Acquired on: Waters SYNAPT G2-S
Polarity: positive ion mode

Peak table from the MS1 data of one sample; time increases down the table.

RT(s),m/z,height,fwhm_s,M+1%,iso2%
8,322.992,1.8e2,18,-,-
10,171.147,3.5e2,6,-,-
11,209.173,1.2e2,16,-,-
13,144.102,1.8e2,17,-,-
13,173.079,1.5e2,13,-,-
13,705.131,1.5e2,17,-,-
13,482.404,1.2e2,10,-,-
15,685.213,2.8e2,12,-,-
15,360.959,1.8e2,13,-,-
15,408.358,1.3e2,14,-,-
16,169.132,2.4e2,7,-,-
16,231.125,1.5e2,13,-,-
16,112.896,1.4e2,23,-,-
16,537.162,1.3e2,19,-,-
17,759.228,3.4e2,7,-,-
17,753.205,1.6e2,8,-,-
17,429.239,1.6e2,7,-,-
17,779.143,1.4e2,22,-,-
18,659.981,1.5e2,9,-,-
18,388.398,1.5e2,10,-,-
18,177.113,1.4e2,11,-,-
18,460.478,1.3e2,13,-,-
19,175.133,3.8e2,10,-,-
19,402.409,1.7e2,14,-,-
20,637.462,1.3e2,6,-,-
20,311.160,1.2e2,11,-,-
21,834.237,4.1e2,12,-,-
21,801.239,2.6e2,14,-,-
21,346.345,1.9e2,6,-,-
21,368.426,1.2e2,13,-,-
21,312.166,1.2e2,10,-,-
22,687.189,2.0e2,13,-,-
22,209.152,1.3e2,15,-,-
22,389.395,1.3e2,7,-,-
23,762.213,2.3e2,7,-,-
23,355.067,1.3e2,8,-,-
25,181.109,1.4e2,7,-,-
25,281.048,1.3e2,6,-,-
26,114.066,1.8e2,11,-,-
26,401.213,1.3e2,7,-,-
27,760.204,2.3e2,7,-,-
27,311.165,1.2e2,8,-,-
28,306.304,3.7e2,10,-,-
28,103.076,2.4e2,9,-,-
28,614.472,1.2e2,8,-,-
29,550.621,3.2e2,13,-,-
29,212.238,2.5e2,7,-,-
29,694.182,1.9e2,6,-,-
30,610.189,2.0e2,8,-,-
30,129.101,1.9e2,9,-,-
30,209.171,1.3e2,12,-,-
30,258.275,1.2e2,6,-,-
31,612.187,2.0e2,6,-,-
31,801.237,1.9e2,9,-,-
31,182.191,1.7e2,10,-,-
31,269.302,1.7e2,20,-,-
31,667.474,1.4e2,12,-,-
31,688.190,1.2e2,9,-,-
32,354.287,1.9e2,12,-,-
32,207.124,1.2e2,7,-,-
34,423.198,2.0e2,8,-,-
34,460.476,2.0e2,6,-,-
34,375.218,1.9e2,10,-,-
34,156.066,1.9e2,9,-,-
34,836.236,1.8e2,11,-,-
35,711.207,4.4e2,10,29,-
35,800.244,3.5e2,41,74,-
35,133.101,3.4e2,7,-,-
35,149.024,2.3e2,15,-,-
35,241.272,2.2e2,16,-,-
35,593.439,1.5e2,8,-,-
35,278.952,1.2e2,7,-,-
37,275.161,4.7e2,3,-,-
37,119.086,4.3e2,6,-,-
37,611.182,3.4e2,19,-,-
37,157.101,3.2e2,5,-,-
37,145.101,3.0e2,6,-,-
37,143.085,2.6e2,6,-,-
37,107.085,2.6e2,6,-,-
37,551.632,2.1e2,9,-,-
37,105.070,2.0e2,8,-,-
37,135.117,1.9e2,5,-,-
37,800.254,1.7e2,6,-,-
37,121.101,1.7e2,6,-,-
38,351.197,4.2e2,6,-,-
38,835.233,2.9e2,13,-,-
38,161.132,2.7e2,5,-,-
38,167.106,2.5e2,9,-,-
38,147.117,2.4e2,5,-,-
38,193.122,2.0e2,6,-,-
38,149.096,1.6e2,5,-,-
38,333.189,1.6e2,6,-,-
38,507.237,1.5e2,9,-,-
38,659.476,1.4e2,24,-,-
38,189.126,1.4e2,7,-,-
38,355.071,1.4e2,9,-,-
39,143.031,4.1e2,10,-,-
39,212.236,3.8e2,9,-,-
39,175.112,2.7e2,6,-,-
39,536.165,2.6e2,9,-,-
39,209.100,2.4e2,4,-,-
39,109.064,2.4e2,10,-,-
39,123.080,2.3e2,4,-,-
39,694.180,2.1e2,13,-,-
39,176.114,2.1e2,5,-,-
39,187.147,1.9e2,5,-,-
39,195.121,1.5e2,9,-,-
39,491.237,1.5e2,5,-,-
39,197.132,1.2e2,6,-,-
40,615.956,2.9e2,8,-,-
40,165.091,2.2e2,5,-,-
40,226.182,2.2e2,13,-,-
40,166.097,2.1e2,14,-,-
40,407.181,1.9e2,11,-,-
40,335.340,1.7e2,24,-,-
40,241.989,1.7e2,6,-,-
41,253.142,2.1e2,9,-,-
41,107.060,1.5e2,10,-,-
42,715.153,1.7e2,13,-,-
42,413.267,1.7e2,11,-,-
43,181.171,2.0e2,14,-,-
44,230.138,4.7e2,23,-,-
44,158.012,4.1e2,14,-,-
44,310.202,2.9e2,4,-,-
44,173.078,1.4e2,8,-,-
45,261.130,4.7e2,7,-,-
45,189.114,4.0e2,4,-,-
45,213.112,3.5e2,13,-,-
45,129.102,3.3e2,10,-,-
45,126.022,2.5e2,22,-,-
45,758.199,2.1e2,10,-,-
46,165.113,4.5e2,11,-,-
46,139.123,4.0e2,9,-,-
46,214.953,3.5e2,6,-,-
46,344.983,3.4e2,11,-,-
46,125.026,3.1e2,9,-,-
46,360.957,2.5e2,18,-,-
46,148.087,2.3e2,11,-,-
46,312.193,1.5e2,9,-,-
47,129.138,4.0e2,6,-,-
47,322.991,3.4e2,19,-,-
47,247.165,2.8e2,12,-,-
47,496.955,2.5e2,6,-,-
47,101.008,2.3e2,15,-,-
47,296.955,1.7e2,13,-,-
47,158.997,1.5e2,13,-,-
48,420.967,4.1e2,10,-,-
48,112.112,3.8e2,10,-,-
48,100.076,3.0e2,8,-,-
48,242.984,2.6e2,8,-,-
48,144.101,2.4e2,10,-,-
48,207.123,2.2e2,15,-,-
48,297.147,1.7e2,12,-,-
49,104.992,4.2e2,10,-,-
49,194.117,2.2e2,13,-,-
49,760.230,2.1e2,5,-,-
49,414.955,1.8e2,9,-,-
49,376.932,1.5e2,7,-,-
51,710.210,4.2e2,16,-,-
51,752.246,2.0e2,9,-,-
51,116.986,1.8e2,21,-,-
51,198.160,1.8e2,9,-,-
52,146.166,2.3e2,14,-,-
52,125.107,1.5e2,25,-,-
53,800.254,3.0e2,11,-,-
53,836.232,1.5e2,15,-,-
54,226.110,1.5e2,10,-,-
56,835.235,2.4e2,9,-,-
56,242.284,1.6e2,9,-,-
57,181.172,1.2e2,5,-,-
58,399.251,1.8e2,24,-,-
59,711.207,3.7e2,24,-,-
59,280.095,3.0e2,6,-,-
59,716.518,2.8e2,7,-,-
59,126.023,2.1e2,11,-,-
59,126.055,1.5e2,21,-,-
60,142.036,4.1e2,10,-,-
60,354.281,3.5e2,7,-,-
60,693.171,2.5e2,9,-,-
60,139.915,1.5e2,12,-,-
60,144.927,1.5e2,11,-,-
61,194.153,3.6e2,35,-,-
62,570.597,2.1e2,7,-,-
62,712.214,1.7e2,8,-,-
62,681.992,1.7e2,8,-,-
62,663.449,1.6e2,11,-,-
63,721.506,1.3e2,13,-,-
64,833.249,3.2e2,14,-,-
64,214.954,2.8e2,11,-,-
64,209.172,2.0e2,15,-,-
64,779.143,1.9e2,6,-,-
64,181.168,1.7e2,10,-,-
64,637.461,1.3e2,20,-,-
65,801.242,4.2e2,11,-,-
65,125.026,2.7e2,21,-,-
65,359.238,2.1e2,20,-,-
65,715.158,1.9e2,15,-,-
65,174.088,1.8e2,9,-,-
65,173.079,1.5e2,11,-,-
67,522.594,2.6e2,7,-,-
